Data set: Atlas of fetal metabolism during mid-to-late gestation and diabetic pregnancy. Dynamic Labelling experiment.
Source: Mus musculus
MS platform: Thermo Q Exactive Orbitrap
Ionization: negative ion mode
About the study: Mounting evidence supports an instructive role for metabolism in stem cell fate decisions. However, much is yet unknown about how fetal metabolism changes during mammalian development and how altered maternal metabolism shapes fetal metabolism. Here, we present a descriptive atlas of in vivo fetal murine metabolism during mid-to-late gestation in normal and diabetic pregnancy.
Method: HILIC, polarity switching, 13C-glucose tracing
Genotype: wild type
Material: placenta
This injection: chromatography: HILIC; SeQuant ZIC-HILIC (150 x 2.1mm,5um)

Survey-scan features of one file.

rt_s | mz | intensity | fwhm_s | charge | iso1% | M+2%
251 | 239.0335 | 6.5e4 | 16 | - | - | -
251 | 248.0533 | 6.5e4 | 25 | - | - | -
251 | 298.1594 | 6.0e4 | 26 | - | - | -
251 | 470.0073 | 5.9e4 | 146 | - | - | -
251 | 194.0017 | 5.6e4 | 23 | - | - | -
251 | 259.9200 | 5.2e4 | 152 | - | - | -
251 | 253.0856 | 4.9e4 | 165 | - | - | -
251 | 277.1837 | 4.6e4 | 243 | - | - | -
251 | 248.1495 | 4.3e4 | 22 | - | - | -
251 | 300.0386 | 3.3e4 | 19 | - | - | -
251 | 343.0944 | 3.1e4 | 13 | - | - | -
251 | 226.0091 | 2.8e4 | 26 | - | - | -
251 | 228.2041 | 2.3e4 | 90 | - | - | -
251 | 200.1725 | 1.7e4 | 30 | - | - | -
251 | 145.0129 | 1.7e4 | 33 | - | - | -
254 | 115.0192 | 2.9e5 | 19 | - | - | -
254 | 288.9852 | 2.8e5 | 19 | - | - | -
254 | 269.9784 | 2.5e5 | 19 | - | - | -
254 | 71.0125 | 1.4e5 | 23 | - | - | -
254 | 94.0373 | 1.3e5 | 16 | - | - | -
254 | 193.0610 | 1.3e5 | 16 | - | - | -
254 | 271.9737 | 1.1e5 | 19 | 1 | 27 | -
254 | 287.9890 | 7.5e4 | 19 | - | - | -
254 | 114.0228 | 7.4e4 | 16 | - | - | -
254 | 120.0553 | 6.2e4 | 16 | - | - | -
254 | 167.0525 | 5.4e4 | 83 | - | - | -
254 | 166.9924 | 5.4e4 | 267 | - | - | -
254 | 366.9622 | 5.2e4 | 16 | - | - | -
254 | 286.1098 | 4.7e4 | 13 | - | - | -
254 | 133.0299 | 4.1e4 | 16 | - | - | -
254 | 300.1114 | 3.9e4 | 13 | - | - | -
254 | 330.9988 | 3.2e4 | 191 | - | - | -
254 | 107.0237 | 2.8e4 | 42 | - | - | -
254 | 330.9416 | 2.7e4 | 13 | - | - | -
254 | 325.1834 | 2.7e4 | 139 | - | - | -
254 | 328.1547 | 2.6e4 | 188 | - | - | -
254 | 260.9173 | 2.5e4 | 149 | - | - | -
254 | 286.9114 | 2.4e4 | 32 | - | - | -
254 | 173.1000 | 1.9e4 | 19 | - | - | -
257 | 192.9969 | 1.8e5 | 19 | - | - | -
257 | 273.9848 | 1.2e5 | 19 | - | - | -
257 | 336.8975 | 1.1e5 | 140 | 1 | 24 | -
257 | 107.0350 | 9.4e4 | 13 | - | - | -
257 | 348.9517 | 7.6e4 | 19 | - | - | -
257 | 272.9717 | 7.2e4 | 19 | - | - | -
257 | 388.1965 | 5.9e4 | 29 | - | - | -
257 | 336.0716 | 5.4e4 | 19 | - | - | -
257 | 346.0559 | 5.2e4 | 16 | - | - | -
257 | 192.0006 | 5.1e4 | 16 | - | - | -
257 | 328.9242 | 4.4e4 | 13 | - | - | -
257 | 176.0705 | 4.2e4 | 16 | - | - | -
257 | 173.9561 | 3.9e4 | 26 | - | - | -
257 | 121.0506 | 3.9e4 | 81 | - | - | -
257 | 134.8933 | 3.4e4 | 42 | - | - | -
257 | 150.0659 | 2.8e4 | 184 | - | - | -
257 | 343.0625 | 2.6e4 | 36 | - | - | -
257 | 292.1912 | 2.4e4 | 112 | - | - | -
257 | 213.1122 | 2.4e4 | 36 | - | - | -
257 | 312.9076 | 2.3e4 | 36 | - | - | -
257 | 197.0920 | 2.0e4 | 39 | - | - | -
257 | 316.8789 | 1.8e4 | 32 | - | - | -
257 | 200.9501 | 1.6e4 | 110 | - | - | -
260 | 89.0273 | 2.1e5 | 23 | - | - | -
260 | 346.1181 | 1.8e5 | 16 | - | - | -
260 | 293.0509 | 1.8e5 | 13 | - | - | -
260 | 223.0384 | 1.5e5 | 16 | - | - | -
260 | 324.0737 | 1.2e5 | 20 | - | - | -
260 | 328.0442 | 1.2e5 | 20 | - | - | -
260 | 89.0327 | 1.1e5 | 16 | - | - | -
260 | 208.9335 | 1.0e5 | 33 | - | - | -
260 | 217.0343 | 1.0e5 | 16 | - | - | -
260 | 73.0281 | 9.7e4 | 23 | - | - | -
260 | 198.1124 | 6.8e4 | 33 | - | - | -
260 | 192.9886 | 6.8e4 | 16 | - | - | -
260 | 136.0268 | 6.4e4 | 16 | - | - | -
260 | 359.1238 | 6.4e4 | 33 | - | - | -
260 | 257.9239 | 6.3e4 | 152 | - | - | -
260 | 201.0563 | 5.8e4 | 19 | - | - | -
260 | 197.0045 | 5.6e4 | 16 | - | - | -
260 | 162.0217 | 5.2e4 | 16 | - | - | -
260 | 186.0760 | 4.5e4 | 30 | - | - | -
260 | 172.9858 | 4.1e4 | 13 | - | - | -
260 | 134.0220 | 4.1e4 | 13 | - | - | -
260 | 380.9044 | 3.9e4 | 140 | - | - | -
260 | 235.0815 | 3.3e4 | 20 | - | - | -
260 | 136.0503 | 3.2e4 | 122 | - | - | -
260 | 206.0049 | 3.0e4 | 16 | - | - | -
260 | 461.1587 | 2.3e4 | 140 | - | - | -
260 | 124.0502 | 2.2e4 | 23 | - | - | -
260 | 155.9455 | 2.0e4 | 20 | - | - | -
260 | 420.1685 | 1.9e4 | 117 | - | - | -
264 | 146.0445 | 2.8e5 | 13 | - | - | -
264 | 360.0705 | 2.6e5 | 20 | - | - | -
264 | 174.0758 | 1.4e5 | 20 | - | - | -
264 | 196.0639 | 7.2e4 | 45 | - | - | -
264 | 242.1025 | 6.5e4 | 17 | - | - | -
264 | 210.9306 | 4.1e4 | 32 | - | - | -
264 | 202.0280 | 4.1e4 | 13 | - | - | -
264 | 372.9696 | 4.0e4 | 42 | - | - | -
264 | 375.0218 | 3.5e4 | 13 | - | - | -
264 | 330.1297 | 3.2e4 | 20 | - | - | -
264 | 253.0377 | 3.0e4 | 13 | - | - | -
264 | 172.0603 | 2.8e4 | 45 | - | - | -
264 | 417.1785 | 2.8e4 | 42 | - | - | -
264 | 293.9964 | 2.3e4 | 23 | - | - | -
267 | 226.0823 | 2.3e5 | 20 | 1 | 11 | -
267 | 298.0230 | 1.4e5 | 17 | - | - | -
267 | 219.0765 | 8.3e4 | 20 | - | - | -
267 | 161.0441 | 5.4e4 | 41 | - | - | -
267 | 113.0230 | 5.0e4 | 33 | - | - | -
267 | 166.0605 | 4.3e4 | 125 | - | - | -
267 | 157.0757 | 2.6e4 | 13 | - | - | -
267 | 199.9529 | 2.1e4 | 20 | - | - | -
267 | 281.1499 | 1.8e4 | 114 | - | - | -
271 | 317.1245 | 1.3e5 | 23 | 1 | 15 | -
271 | 130.0808 | 1.1e5 | 16 | - | - | -
271 | 273.0757 | 1.0e5 | 13 | - | - | -
271 | 173.9830 | 4.5e4 | 13 | - | - | -
271 | 235.0385 | 3.6e4 | 16 | - | - | -
271 | 229.0584 | 3.0e4 | 13 | - | - | -
271 | 134.8639 | 1.7e4 | 13 | - | - | -
271 | 120.9951 | 1.5e4 | 84 | - | - | -
271 | 133.0646 | 1.4e4 | 19 | - | - | -
274 | 116.0340 | 1.6e5 | 20 | - | - | -
274 | 119.0336 | 1.5e5 | 16 | - | - | -
274 | 230.1136 | 8.2e4 | 23 | - | - | -
274 | 106.9794 | 3.6e4 | 16 | - | - | -
274 | 153.0003 | 2.7e4 | 13 | - | - | -
274 | 192.0324 | 1.7e4 | 16 | - | - | -
274 | 149.9852 | 1.7e4 | 54 | - | - | -
274 | 130.0774 | 1.5e4 | 26 | - | - | -
277 | 144.0441 | 1.6e5 | 20 | - | - | -
277 | 202.1073 | 1.5e5 | 54 | - | - | -
277 | 146.0598 | 1.4e5 | 23 | - | - | -
277 | 207.0764 | 1.3e5 | 23 | - | - | -
277 | 184.0716 | 1.3e5 | 19 | - | - | -
277 | 140.0816 | 1.1e5 | 19 | - | - | -
277 | 270.1011 | 9.5e4 | 13 | - | - | -
277 | 248.0767 | 4.1e4 | 16 | - | - | -
277 | 142.9948 | 4.0e4 | 16 | - | - | -
277 | 224.0909 | 3.1e4 | 35 | - | - | -
277 | 152.0063 | 2.8e4 | 13 | - | - | -
277 | 415.1825 | 2.6e4 | 20 | - | - | -
277 | 181.0354 | 2.2e4 | 13 | - | - | -
277 | 205.0900 | 1.8e4 | 20 | - | - | -
277 | 96.9835 | 1.5e4 | 13 | - | - | -
280 | 196.0716 | 2.7e5 | 16 | 1 | 9 | -
280 | 220.0920 | 1.0e5 | 19 | - | - | -
280 | 150.0159 | 1.0e5 | 13 | - | - | -
280 | 160.0965 | 7.7e4 | 22 | - | - | -
280 | 178.0531 | 7.5e4 | 22 | - | - | -
280 | 200.0917 | 7.3e4 | 28 | - | - | -
280 | 144.9740 | 6.9e4 | 22 | - | - | -
280 | 173.0918 | 5.8e4 | 16 | - | - | -
280 | 158.1173 | 5.5e4 | 22 | - | - | -
280 | 199.0713 | 5.4e4 | 19 | - | - | -
280 | 218.0660 | 4.0e4 | 13 | - | - | -
280 | 184.1075 | 3.0e4 | 20 | - | - | -
280 | 265.1188 | 2.1e4 | 13 | - | - | -
280 | 246.0976 | 1.6e4 | 12 | - | - | -
280 | 100.0027 | 1.6e4 | 51 | - | - | -
280 | 237.0906 | 1.5e4 | 58 | - | - | -
283 | 322.1134 | 1.6e5 | 19 | 1 | 13 | -
283 | 144.0652 | 1.5e5 | 19 | - | - | -
283 | 176.0552 | 1.2e5 | 16 | - | - | -
283 | 264.1081 | 6.8e4 | 16 | - | - | -
283 | 170.0446 | 4.6e4 | 25 | - | - | -
283 | 129.0310 | 4.4e4 | 16 | - | - | -
283 | 849.5011 | 3.8e4 | 13 | - | - | -
283 | 136.0059 | 2.7e4 | 12 | - | - | -
283 | 202.0711 | 2.5e4 | 35 | - | - | -
283 | 245.1135 | 2.5e4 | 13 | - | - | -
283 | 155.0812 | 2.5e4 | 44 | - | - | -
283 | 125.8985 | 2.1e4 | 31 | - | - | -
283 | 109.0281 | 1.7e4 | 138 | - | - | -
283 | 260.1285 | 1.5e4 | 51 | - | - | -
283 | 221.0809 | 1.5e4 | 38 | - | - | -
283 | 150.0547 | 1.3e4 | 44 | - | - | -
287 | 293.1752 | 2.8e5 | 184 | 1 | 22 | -
287 | 126.9036 | 6.4e4 | 15 | - | - | -
287 | 128.0379 | 5.1e4 | 12 | - | - | -
287 | 221.1538 | 4.7e4 | 306 | - | - | -
287 | 215.1026 | 4.2e4 | 21 | - | - | -
287 | 231.0976 | 4.2e4 | 16 | - | - | -
287 | 308.1244 | 3.9e4 | 25 | - | - | -
287 | 182.0480 | 3.5e4 | 15 | - | - | -
287 | 615.3441 | 3.4e4 | 13 | - | - | -
287 | 470.1874 | 3.4e4 | 13 | - | - | -
287 | 328.1333 | 2.9e4 | 16 | - | - | -
287 | 200.1031 | 2.8e4 | 16 | - | - | -
287 | 281.0881 | 2.6e4 | 15 | - | - | -
287 | 267.0345 | 2.2e4 | 18 | - | - | -
287 | 307.1655 | 2.1e4 | 75 | - | - | -
287 | 170.0941 | 1.9e4 | 15 | - | - | -
287 | 302.0509 | 1.8e4 | 13 | - | - | -
287 | 141.0544 | 1.8e4 | 118 | - | - | -
287 | 208.0968 | 1.7e4 | 91 | - | - | -
287 | 299.2584 | 1.7e4 | 88 | - | - | -
287 | 197.0920 | 1.6e4 | 22 | - | - | -
287 | 225.0757 | 1.6e4 | 45 | - | - | -
287 | 292.2275 | 1.5e4 | 61 | - | - | -
287 | 163.0387 | 1.4e4 | 38 | - | - | -
287 | 235.1331 | 1.4e4 | 38 | - | - | -
290 | 102.0547 | 2.8e5 | 22 | - | - | -
290 | 88.0390 | 1.9e5 | 18 | - | - | -
290 | 139.0499 | 1.5e5 | 15 | - | - | -
290 | 118.0495 | 1.5e5 | 22 | - | - | -
290 | 646.3864 | 7.9e4 | 18 | 1 | 41 | -
290 | 134.0809 | 6.5e4 | 15 | - | - | -
290 | 325.1131 | 6.2e4 | 18 | - | - | -
290 | 86.0234 | 6.2e4 | 22 | - | - | -
290 | 236.1044 | 5.9e4 | 55 | - | - | -
290 | 131.0830 | 5.8e4 | 15 | - | - | -
290 | 128.0702 | 4.6e4 | 25 | - | - | -
290 | 241.1073 | 4.2e4 | 21 | - | - | -
290 | 84.0077 | 3.6e4 | 28 | - | - | -
290 | 105.0445 | 3.0e4 | 83 | - | - | -
290 | 267.0536 | 2.9e4 | 12 | - | - | -
290 | 411.1259 | 2.6e4 | 15 | - | - | -
290 | 310.1289 | 2.6e4 | 70 | - | - | -
290 | 434.2110 | 2.4e4 | 18 | - | - | -
290 | 183.1014 | 2.3e4 | 58 | - | - | -
290 | 127.0387 | 2.3e4 | 278 | - | - | -
290 | 730.3688 | 2.2e4 | 18 | - | - | -
290 | 116.9582 | 2.1e4 | 148 | - | - | -
290 | 185.0444 | 1.9e4 | 174 | - | - | -
290 | 201.0870 | 1.7e4 | 22 | - | - | -
293 | 310.0958 | 1.7e5 | 18 | 1 | 13 | -
293 | 880.5441 | 1.6e5 | 18 | 1 | 41 | -
293 | 384.1515 | 1.6e5 | 18 | - | - | -
293 | 763.4653 | 1.4e5 | 18 | 1 | 41 | -
293 | 268.0699 | 1.1e5 | 18 | - | - | -
293 | 529.3073 | 1.0e5 | 15 | 1 | 19 | -
293 | 227.0915 | 1.0e5 | 28 | - | - | -
293 | 997.6233 | 7.7e4 | 15 | 1 | 49 | -
293 | 201.1121 | 7.5e4 | 25 | - | - | -
293 | 253.0493 | 6.9e4 | 15 | - | - | -
293 | 190.0709 | 5.9e4 | 25 | - | - | -
293 | 157.0968 | 5.9e4 | 15 | - | - | -
293 | 295.1500 | 5.7e4 | 15 | - | - | -
293 | 190.0534 | 5.4e4 | 18 | - | - | -
293 | 117.0674 | 5.2e4 | 15 | - | - | -
293 | 270.0828 | 4.2e4 | 18 | - | - | -
293 | 168.0403 | 4.2e4 | 12 | - | - | -
293 | 194.0117 | 3.7e4 | 12 | - | - | -
293 | 316.1157 | 3.5e4 | 12 | - | - | -
293 | 162.0760 | 3.2e4 | 15 | - | - | -
293 | 116.0758 | 3.1e4 | 15 | - | - | -
293 | 192.1018 | 2.9e4 | 25 | - | - | -
293 | 212.0587 | 2.8e4 | 15 | - | - | -
293 | 196.0274 | 2.7e4 | 15 | - | - | -
293 | 283.1325 | 2.6e4 | 22 | - | - | -
293 | 211.1078 | 2.6e4 | 35 | - | - | -
293 | 265.0934 | 2.5e4 | 12 | - | - | -
293 | 188.0553 | 2.4e4 | 41 | - | - | -
293 | 121.0394 | 2.1e4 | 28 | - | - | -
293 | 116.0782 | 2.0e4 | 15 | - | - | -
293 | 735.3878 | 2.0e4 | 12 | - | - | -
293 | 374.1809 | 1.8e4 | 25 | - | - | -
293 | 141.0737 | 1.7e4 | 97 | - | - | -
293 | 181.0607 | 1.7e4 | 51 | - | - | -
293 | 168.0806 | 1.6e4 | 81 | - | - | -
293 | 228.0689 | 1.4e4 | 25 | - | - | -
296 | 144.0289 | 2.9e5 | 15 | - | - | -
296 | 253.0185 | 2.3e5 | 15 | - | - | -
296 | 100.0390 | 1.9e5 | 15 | - | - | -
296 | 322.0593 | 1.3e5 | 12 | - | - | -
296 | 127.0499 | 1.0e5 | 18 | - | - | -
296 | 82.0285 | 7.5e4 | 18 | - | - | -
296 | 252.0223 | 5.4e4 | 15 | - | - | -
296 | 185.0920 | 4.5e4 | 31 | - | - | -
296 | 235.0075 | 4.2e4 | 12 | - | - | -
296 | 169.0605 | 3.3e4 | 18 | - | - | -
296 | 501.2299 | 2.7e4 | 15 | - | - | -
296 | 283.0679 | 2.1e4 | 15 | - | - | -
296 | 174.0395 | 1.8e4 | 18 | - | - | -
296 | 964.5257 | 1.8e4 | 12 | - | - | -
296 | 188.0350 | 1.7e4 | 12 | - | - | -
296 | 260.1133 | 1.4e4 | 25 | - | - | -
296 | 198.0767 | 1.4e4 | 44 | - | - | -
296 | 95.0237 | 1.3e4 | 34 | - | - | -
298 | 142.9973 | 3.0e5 | 15 | - | - | -
298 | 173.0079 | 2.2e5 | 22 | - | - | -
298 | 182.0116 | 2.0e5 | 15 | - | - | -
298 | 145.0605 | 1.7e5 | 15 | - | - | -
298 | 406.1332 | 1.2e5 | 22 | 1 | 16 | -
298 | 215.0663 | 3.4e4 | 55 | - | - | -
298 | 185.0556 | 3.3e4 | 29 | - | - | -
298 | 261.0545 | 3.1e4 | 15 | - | - | -
298 | 343.1132 | 2.2e4 | 25 | - | - | -
298 | 97.0281 | 1.4e4 | 61 | - | - | -
302 | 98.0234 | 2.4e5 | 19 | - | - | -
302 | 116.0492 | 1.9e5 | 16 | - | - | -
302 | 320.1606 | 1.8e5 | 13 | - | - | -
302 | 119.0336 | 1.3e5 | 16 | - | - | -
302 | 104.0339 | 1.3e5 | 15 | - | - | -
302 | 84.0441 | 9.6e4 | 15 | - | - | -
302 | 478.1598 | 8.0e4 | 22 | - | - | -
302 | 289.0549 | 7.2e4 | 25 | - | - | -
302 | 142.0648 | 4.9e4 | 16 | - | - | -
302 | 447.2085 | 4.4e4 | 22 | - | - | -
302 | 231.1228 | 3.6e4 | 19 | - | - | -
302 | 390.1328 | 3.2e4 | 16 | - | - | -
302 | 134.9718 | 3.1e4 | 91 | - | - | -
302 | 418.1824 | 2.7e4 | 71 | - | - | -
302 | 250.0559 | 2.5e4 | 23 | - | - | -
302 | 157.0117 | 2.3e4 | 15 | - | - | -
305 | 414.1692 | 2.4e5 | 16 | 1 | 21 | -
305 | 195.0434 | 1.6e5 | 16 | - | - | -
305 | 278.1238 | 1.6e5 | 16 | - | - | -
305 | 173.0555 | 1.4e5 | 16 | - | - | -
305 | 366.1029 | 1.2e5 | 19 | - | - | -
305 | 158.0810 | 1.1e5 | 35 | - | - | -
305 | 176.0010 | 9.0e4 | 16 | - | - | -
305 | 392.1251 | 8.3e4 | 13 | - | - | -
305 | 265.0564 | 8.0e4 | 13 | - | - | -
305 | 106.9795 | 5.8e4 | 13 | - | - | -
305 | 241.0377 | 5.3e4 | 13 | - | - | -
305 | 159.0914 | 3.5e4 | 13 | - | - | -
305 | 284.1437 | 3.3e4 | 16 | - | - | -
305 | 124.0502 | 1.6e4 | 16 | - | - | -
305 | 197.0809 | 1.1e4 | 28 | - | - | -
305 | 72.9918 | 1.1e4 | 26 | - | - | -
308 | 226.9954 | 2.7e5 | 16 | - | - | -
308 | 203.0664 | 2.1e5 | 20 | - | - | -
308 | 228.9925 | 9.2e4 | 16 | - | - | -
308 | 336.0321 | 8.6e4 | 16 | - | - | -
308 | 154.0496 | 8.5e4 | 20 | - | - | -
308 | 110.0598 | 3.9e4 | 20 | - | - | -
308 | 457.1551 | 3.5e4 | 16 | - | - | -
308 | 174.0157 | 3.1e4 | 13 | - | - | -
308 | 216.0981 | 3.0e4 | 13 | - | - | -
308 | 226.0117 | 3.0e4 | 23 | - | - | -
308 | 414.1068 | 2.8e4 | 13 | - | - | -
308 | 199.9529 | 1.8e4 | 46 | - | - | -
308 | 122.0234 | 1.7e4 | 87 | - | - | -
312 | 136.0391 | 2.4e5 | 16 | - | - | -
312 | 200.1282 | 1.5e5 | 17 | - | - | -
312 | 276.9309 | 7.2e4 | 69 | - | - | -
312 | 185.0209 | 7.1e4 | 13 | - | - | -
312 | 244.1182 | 5.2e4 | 58 | - | - | -
312 | 141.0656 | 3.8e4 | 13 | - | - | -
312 | 166.0459 | 3.5e4 | 78 | - | - | -
312 | 176.0315 | 3.4e4 | 13 | - | - | -
312 | 216.0244 | 3.4e4 | 13 | - | - | -
312 | 256.0932 | 3.0e4 | 13 | - | - | -
312 | 328.9243 | 2.9e4 | 60 | - | - | -
312 | 308.0772 | 2.8e4 | 19 | - | - | -
312 | 365.1343 | 2.7e4 | 13 | - | - | -
312 | 92.0492 | 2.5e4 | 13 | - | - | -
312 | 161.0078 | 2.2e4 | 56 | - | - | -
312 | 158.0598 | 2.1e4 | 27 | - | - | -
312 | 302.9272 | 1.4e4 | 50 | - | - | -
312 | 224.0820 | 1.3e4 | 81 | - | - | -
315 | 155.0449 | 8.6e4 | 30 | - | - | -
315 | 223.0271 | 5.7e4 | 17 | - | - | -
315 | 182.0559 | 5.6e4 | 20 | - | - | -
315 | 222.0973 | 5.4e4 | 17 | - | - | -
315 | 155.9456 | 4.0e4 | 59 | - | - | -
315 | 166.0473 | 2.5e4 | 63 | - | - | -
315 | 404.1664 | 2.0e4 | 37 | - | - | -
315 | 231.0864 | 1.8e4 | 30 | - | - | -
315 | 255.0867 | 1.5e4 | 13 | - | - | -
315 | 122.0315 | 1.1e4 | 33 | - | - | -
318 | 75.0074 | 1.4e5 | 20 | - | - | -
318 | 230.1025 | 9.1e4 | 20 | - | - | -
318 | 220.9352 | 6.1e4 | 66 | - | - | -
318 | 173.9563 | 5.2e4 | 63 | - | - | -
318 | 264.0595 | 3.9e4 | 13 | - | - | -
318 | 359.1237 | 3.9e4 | 13 | - | - | -
318 | 199.0367 | 3.7e4 | 17 | - | - | -
318 | 174.9535 | 3.6e4 | 59 | - | - | -
318 | 158.0445 | 3.2e4 | 13 | - | - | -
318 | 363.0732 | 2.9e4 | 13 | - | - | -
318 | 297.0451 | 2.1e4 | 13 | - | - | -
318 | 204.9121 | 2.0e4 | 53 | - | - | -
318 | 229.1072 | 1.1e4 | 20 | - | - | -
322 | 259.1292 | 1.9e5 | 17 | - | - | -
322 | 371.9734 | 1.5e5 | 20 | - | - | -
322 | 198.9532 | 1.4e5 | 75 | - | - | -
322 | 293.9964 | 1.3e5 | 20 | - | - | -
322 | 149.0441 | 9.7e4 | 17 | - | - | -
322 | 377.1411 | 8.5e4 | 59 | 1 | 16 | -
322 | 251.0029 | 6.7e4 | 20 | - | - | -
322 | 390.9803 | 6.2e4 | 20 | - | - | -
322 | 180.0324 | 5.3e4 | 20 | - | - | -
322 | 312.0106 | 4.7e4 | 46 | - | - | -
322 | 450.9470 | 4.1e4 | 20 | - | - | -
322 | 292.1660 | 4.1e4 | 20 | - | - | -
322 | 243.1229 | 4.1e4 | 17 | - | - | -
322 | 258.1340 | 3.9e4 | 20 | - | - | -
322 | 391.0323 | 3.0e4 | 20 | - | - | -
322 | 110.0710 | 2.7e4 | 23 | - | - | -
322 | 138.9861 | 2.5e4 | 68 | - | - | -
322 | 298.0229 | 2.4e4 | 30 | - | - | -
322 | 281.1111 | 2.4e4 | 17 | - | - | -
322 | 232.9922 | 2.4e4 | 14 | - | - | -
322 | 308.1245 | 2.3e4 | 20 | - | - | -
322 | 387.9968 | 1.8e4 | 50 | - | - | -
322 | 410.0411 | 1.8e4 | 46 | - | - | -
